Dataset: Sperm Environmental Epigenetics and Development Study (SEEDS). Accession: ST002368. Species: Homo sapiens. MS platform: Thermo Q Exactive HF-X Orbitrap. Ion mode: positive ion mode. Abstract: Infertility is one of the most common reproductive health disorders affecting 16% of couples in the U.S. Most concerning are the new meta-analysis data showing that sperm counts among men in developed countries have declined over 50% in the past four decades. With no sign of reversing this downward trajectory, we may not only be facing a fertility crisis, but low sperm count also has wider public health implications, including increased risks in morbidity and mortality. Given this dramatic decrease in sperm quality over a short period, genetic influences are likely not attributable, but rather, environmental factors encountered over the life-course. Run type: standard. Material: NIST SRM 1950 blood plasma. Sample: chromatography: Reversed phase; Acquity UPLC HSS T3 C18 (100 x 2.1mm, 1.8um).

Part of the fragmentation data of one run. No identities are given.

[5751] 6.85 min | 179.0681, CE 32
56.9427:8
56.9653:7
72.9375:25
74.9531:10
84.9598:100
86.9542:7
90.9480:27
102.9472:6
102.9700:15
104.9636:29
104.9842:17
115.0073:9
116.9635:22
118.9434:21
122.9746:5
132.9588:42
132.9800:28
133.0166:29
134.9961:4
136.9533:10
146.9728:12
150.9678:16
150.9919:5
151.0292:10
161.0120:63
163.0020:4
164.9857:6
179.0667:45

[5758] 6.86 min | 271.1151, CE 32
84.9597:54
169.0493:19
182.9088:33
197.0795:45
200.9164:73
228.9130:47
256.9048:100
257.9061:44
271.1147:75

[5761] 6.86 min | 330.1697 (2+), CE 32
70.8362:9
82.0649:16
150.0928:8
182.1175:97
183.1211:8
234.5578:8
297.8745:26
302.0013:17
315.8885:14
330.1695:100
478.2213:17

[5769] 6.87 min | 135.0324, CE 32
58.9431:6
74.9379:3
75.9455:1
84.9598:100
86.0966:3
87.0999:11
88.9527:3
91.9407:7
92.9482:3
102.9707:5
104.9487:13
106.9636:6
107.0498:3
107.0861:3
116.9600:1
120.9432:4

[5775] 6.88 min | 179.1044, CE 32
56.9431:9
56.9655:8
72.9373:23
74.9530:11
84.9598:100
88.9681:7
90.9479:20
102.9476:7
102.9703:19
104.9632:22
104.9853:15
115.0077:10
116.9639:14
118.9434:22
118.9618:6
132.9590:42
132.9799:31
133.0162:25
134.9958:7
136.9542:10
146.9731:10
150.9690:14
151.0282:8
159.0139:8
161.0121:67
163.0031:6
164.9848:9
179.1078:11

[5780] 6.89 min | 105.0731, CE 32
55.9350:3
56.9425:9
59.0691:2
60.0817:2
61.0844:3
61.0926:1
72.9372:100
73.0469:27
74.9530:3
79.0544:2
86.9533:9
86.9640:2
88.9323:5
90.9477:36
91.0574:30
102.9478:10
103.0539:3
105.0700:17

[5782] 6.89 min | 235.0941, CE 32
84.9595:62
118.0850:35
119.0024:37
166.9182:31
174.8999:30
179.1064:43
189.0440:55
202.8958:35
202.9835:45
207.0574:64
220.9024:49
220.9834:100
231.2403:32

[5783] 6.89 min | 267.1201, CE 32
62.2535:11
88.8858:12
267.1238:100

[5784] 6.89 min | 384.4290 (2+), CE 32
134.3360:38
202.8752:54
203.8788:47
208.8868:39
217.8638:41
220.8823:57
243.5859:41
368.4179:100
368.9177:68
590.4025:44

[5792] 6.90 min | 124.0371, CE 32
59.9301:6
78.9968:5
82.0734:5
92.9011:18
92.9495:6
93.0130:15
96.0426:17
97.0073:8
108.9412:7
109.9660:10
110.9560:6
111.0235:73
112.0381:10
124.0389:100

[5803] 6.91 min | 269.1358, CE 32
84.9594:23
123.0418:62
139.0743:15
179.9234:10
181.0838:100

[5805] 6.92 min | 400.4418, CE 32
55.5094:39
62.0962:44
218.6212:44
361.4067:100

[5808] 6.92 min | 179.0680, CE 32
56.9425:12
56.9649:9
72.9374:30
74.9528:10
84.9597:100
86.9540:8
88.9318:6
90.9478:25
102.9478:7
102.9699:17
104.9634:26
104.9845:19
115.0069:15
116.9626:19
118.9435:24
132.9584:48
132.9796:35
133.0168:32
136.9538:9
137.0590:23
146.9737:13
150.9691:13
150.9929:6
151.0294:8
161.0123:62
163.0010:9
164.9840:10
179.0659:42

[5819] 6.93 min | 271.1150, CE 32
84.9599:25
123.0421:19
125.0214:13
137.0577:11
182.9072:11
197.0786:47
200.9182:27
201.9155:11
228.9133:19
256.9063:49
257.0373:12
257.9056:14
271.1131:100

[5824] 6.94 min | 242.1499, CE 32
55.9346:6
84.9589:2
87.0555:3
100.1122:22
115.0502:2
165.9014:4
167.9171:2
168.9268:2
182.9409:3
183.9124:100
184.9148:4
185.9284:6
196.1423:2
196.9197:9
201.9232:31
203.9381:6
209.9273:3
211.9112:2
213.9231:6
214.1520:2
214.9305:3
219.9336:7
227.9380:33
228.0207:2
228.9983:2
229.9186:10
230.0013:2
242.1504:60

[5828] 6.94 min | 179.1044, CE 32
56.9425:7
56.9654:8
72.9371:22
74.9530:11
84.9598:100
86.9543:8
88.9319:6
90.9481:20
102.9478:6
102.9697:19
104.9481:6
104.9632:29
104.9836:19
115.0066:10
116.9622:17
118.9432:21
132.9588:40
132.9802:37
133.0168:27
136.9535:9
137.0611:13
146.9730:13
150.9691:13
151.0283:7
159.0124:7
161.0123:69
164.9850:6
179.1076:11

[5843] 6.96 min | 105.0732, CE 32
53.0392:4
55.9349:3
56.9372:2
56.9425:11
58.9433:2
60.0810:2
61.0847:5
72.9372:100
73.0468:35
74.9529:3
79.0546:3
86.9531:9
88.9321:3
90.9479:39
91.0573:29
102.9482:10
103.0548:2
105.0700:15

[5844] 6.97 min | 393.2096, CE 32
392.9704:1
393.2095:100
393.3998:1
393.4482:1

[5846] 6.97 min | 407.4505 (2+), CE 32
58.7234:8
81.3095:8
94.1420:7
101.7900:9
202.8715:8
349.1831:100
349.4051:15
350.1904:9
360.9115:13
361.4094:37
361.9107:11
375.4263:13
594.7975:9

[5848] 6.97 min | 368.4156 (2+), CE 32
69.2206:35
120.6728:40
265.8846:39
355.1559:45
361.4081:100

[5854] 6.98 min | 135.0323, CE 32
58.9431:6
70.9800:2
74.9372:1
75.9450:2
84.9598:100
86.0963:2
87.1000:11
88.9534:3
91.9405:6
92.9481:2
102.9708:5
104.9483:11
106.9642:6
107.0497:3
107.0858:3
120.9436:3

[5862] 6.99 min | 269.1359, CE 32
72.9357:46
84.9596:78
123.0415:95
172.2240:44
181.0838:100
222.9004:49

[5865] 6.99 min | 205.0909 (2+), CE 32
83.9292:4
84.9594:7
102.9478:3
127.9557:10
141.9362:5
144.9587:3
144.9926:6
145.9666:16
149.0240:7
154.9763:2
156.9908:3
158.9694:4
159.9458:8
161.0656:5
163.0023:3
163.9773:6
172.9866:26
173.9593:3
175.0021:3
176.9820:5
177.0425:6
177.9566:22
183.0784:11
187.0016:16
190.9966:100
191.0357:4
191.9725:26
205.0896:56

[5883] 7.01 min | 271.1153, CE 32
84.9600:38
123.0418:20
197.0802:33
200.9185:39
228.9146:25
229.9086:13
256.9082:64
257.9056:26
260.0608:13
271.1159:100

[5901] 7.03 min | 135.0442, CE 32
58.9428:5
70.9796:3
74.9374:3
84.9598:100
86.0968:2
87.1002:9
88.9531:3
91.9403:7
92.9472:3
102.9706:4
104.9481:13
106.9639:7
107.0495:3
107.0862:4
120.9436:3
125.0387:2
135.0436:9

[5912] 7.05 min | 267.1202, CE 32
66.9798:18
84.9600:22
90.0423:16
121.0650:39
220.9891:100
239.0017:61

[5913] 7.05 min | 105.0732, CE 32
53.0390:3
55.9346:4
56.9425:11
60.0809:4
61.0842:4
64.0740:2
72.9372:100
73.0469:32
74.9525:4
79.0539:3
86.9536:10
88.9322:2
90.9478:36
91.0575:32
92.9506:2
100.9451:2
102.9480:9
105.0703:17

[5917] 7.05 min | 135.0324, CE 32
58.9430:3
71.9526:2
74.9375:1
75.9457:1
84.9598:100
86.0966:3
87.1002:9
88.9533:3
91.9407:7
92.9486:3
93.0134:2
102.9706:4
104.9485:9
106.9639:6
107.0506:2
107.0855:4
120.9426:3

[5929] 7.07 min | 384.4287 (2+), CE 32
101.2728:17
202.8714:38
203.8802:29
208.8838:21
220.8813:29
294.9585:32
302.7932:25
308.9364:29
368.4193:100
368.9197:50
463.9013:18

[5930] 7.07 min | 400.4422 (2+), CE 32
68.9913:44
208.8861:47
218.8690:74
220.8782:100
304.9449:62
361.4056:67
467.9135:83
781.8045:51

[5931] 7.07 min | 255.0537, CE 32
80.9481:15
84.9599:45
139.0072:53
157.0166:100
168.0109:13
175.0285:54
196.9178:22
198.9288:15
223.0610:29
225.0441:43
227.0616:100
240.9378:69
241.0396:47
245.0712:71

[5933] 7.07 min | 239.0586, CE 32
73.0467:7
83.0481:5
84.9588:14
89.0593:5
95.0852:6
116.0293:4
176.9498:8
181.9169:6
194.9603:7
207.0282:6
208.9786:7
209.0656:13
211.0293:9
224.9247:9
224.9656:17
225.0438:100
227.0210:33

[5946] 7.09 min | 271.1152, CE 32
71.0489:37
83.0487:22
84.9596:47
123.0407:19
162.8968:16
182.9078:20
197.0782:42
200.9162:44
201.9151:15
203.8847:15
225.0214:53
227.0307:19
228.9105:29
256.9083:69
257.9044:25
271.1139:100

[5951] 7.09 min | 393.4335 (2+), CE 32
58.3826:65
96.0996:59
218.8684:100
322.9538:68
407.0748:60

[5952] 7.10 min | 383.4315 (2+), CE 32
75.5912:91
95.1665:87
132.3935:86
148.8522:100
217.3203:81
247.1803:96
249.7303:90
380.7430:100

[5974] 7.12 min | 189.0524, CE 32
72.9384:12
84.9596:100
92.9007:11
102.9701:12
118.1370:9
124.9277:25
142.9380:27
156.9572:10
174.9931:32
175.0280:12
189.0551:23

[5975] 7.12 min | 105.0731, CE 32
53.0390:3
55.9349:5
56.9427:12
58.9433:2
59.0686:2
60.0813:3
61.0844:2
72.9373:100
73.0468:39
73.9372:2
74.9530:4
79.0543:4
86.9532:10
88.9326:4
90.9479:38
91.0575:34
102.9476:9
105.0702:16

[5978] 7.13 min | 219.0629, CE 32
72.9370:3
84.9598:5
99.0812:2
100.9439:2
116.9836:2
132.9583:2
143.0183:2
155.0386:4
156.9911:8
158.9934:3
161.0113:6
168.9913:3
172.9856:6
173.0122:5
173.0491:14
174.9550:2
175.0010:13
187.0015:29
188.9685:4
189.0119:3
190.9958:14
191.0574:8
192.9636:2
201.0479:10
204.9766:2
205.0120:100
206.9793:13
219.0600:5

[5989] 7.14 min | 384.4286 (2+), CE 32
59.2319:23
75.1836:24
190.8749:28
198.2562:28
202.8731:38
208.8813:32
218.8718:30
220.8868:35
294.9542:30
308.9427:35
316.3539:24
368.4161:100
368.9213:46

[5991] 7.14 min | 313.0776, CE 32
91.0542:22
149.0240:13
233.0420:2
265.0192:5
281.0495:20
283.0307:13
297.0459:4
298.9820:3
299.0616:100

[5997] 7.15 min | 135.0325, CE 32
58.9433:4
71.9521:2
72.9377:1
74.9379:1
75.9459:1
84.9597:100
86.0970:3
87.1005:9
88.9529:2
91.9406:6
92.9483:2
102.9708:4
104.9483:12
106.9636:7
107.0497:2
107.0860:3
120.9432:2

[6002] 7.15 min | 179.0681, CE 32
56.9426:9
56.9649:9
72.9372:32
74.9532:9
84.9598:100
86.9539:6
88.9325:6
90.9474:33
102.9470:10
102.9697:23
104.9634:27
104.9845:23
115.0062:14
116.9625:23
118.9424:18
118.9788:6
132.9582:44
132.9794:37
133.0165:29
136.9532:10
137.0964:7
146.9728:14
150.9682:20
150.9919:7
159.0139:8
161.0122:85
164.9847:14
179.0655:51

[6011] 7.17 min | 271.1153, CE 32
71.0496:23
72.9371:17
84.9598:36
117.9353:15
162.8976:17
197.0814:39
200.9170:57
201.9147:19
216.8898:17
225.0190:27
228.9118:33
238.8916:16
256.9056:80
257.9057:29
262.2969:15
271.1122:100

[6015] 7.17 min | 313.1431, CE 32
91.0544:25
100.9511:3
111.0823:2
149.0233:15
154.8812:3
265.0197:8
266.9970:4
281.0540:20
283.0282:15
294.0021:3
297.0468:6
299.0615:100

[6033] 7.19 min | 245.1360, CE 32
84.9600:9
136.9055:3
151.9232:3
164.8987:5
168.9272:5
183.9123:50
183.9472:3
185.9293:6
199.9454:10
201.9249:11
202.8731:5
203.8827:4
203.9409:5
212.9478:7
213.1105:3
213.9598:12
217.9530:17
218.8691:9
219.9341:4
220.8868:8
231.0470:4
231.9719:8
245.1382:100

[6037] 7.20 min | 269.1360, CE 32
84.9602:23
91.8969:10
118.0607:22
123.0420:44
144.0758:17
181.0830:54
222.8999:16
225.9690:22
226.9720:100

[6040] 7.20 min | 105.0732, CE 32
53.0389:2
55.9346:4
56.9423:12
59.0686:2
60.0811:3
61.0843:4
72.9372:100
73.0469:36
74.9528:3
79.0542:2
86.9531:10
86.9642:3
88.9319:3
90.9478:39
91.0575:38
102.9477:8
103.0539:3
105.0705:17

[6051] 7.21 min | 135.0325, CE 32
58.9428:6
59.9409:1
74.9378:2
78.9961:1
84.9598:100
86.0965:3
87.1001:11
88.9527:3
91.9403:7
92.9481:3
93.0701:1
102.9705:3
104.9484:10
106.9637:8
107.0503:2
107.0855:3
120.9437:2
122.9584:1

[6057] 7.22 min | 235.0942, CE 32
51.0335:5
52.9273:4
61.9702:4
84.9598:13
120.9614:4
130.9804:5
145.0171:5
189.0449:10
207.0546:9
220.9037:7
220.9848:13
235.0930:100

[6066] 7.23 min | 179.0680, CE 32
56.9426:9
56.9651:13
72.9369:28
74.9529:11
84.9597:100
86.9538:8
88.9318:7
90.9480:25
102.9471:9
102.9694:17
104.9631:30
104.9841:21
115.0066:12
116.9622:19
118.9428:25
122.9742:7
132.9582:48
132.9792:37
133.0163:29
136.9537:7
146.9732:14
150.9689:18
151.0279:11
159.0127:9
161.0122:68
161.0596:7
164.9832:10
179.0654:44

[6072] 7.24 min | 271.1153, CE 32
50.0281:24
84.9589:72
123.0407:44
176.8363:29
182.9101:29
197.0773:70
198.0686:33
200.9174:83
201.9171:51
216.8878:38
228.9137:45
230.9099:45
256.9063:100
257.0342:34
257.9050:59
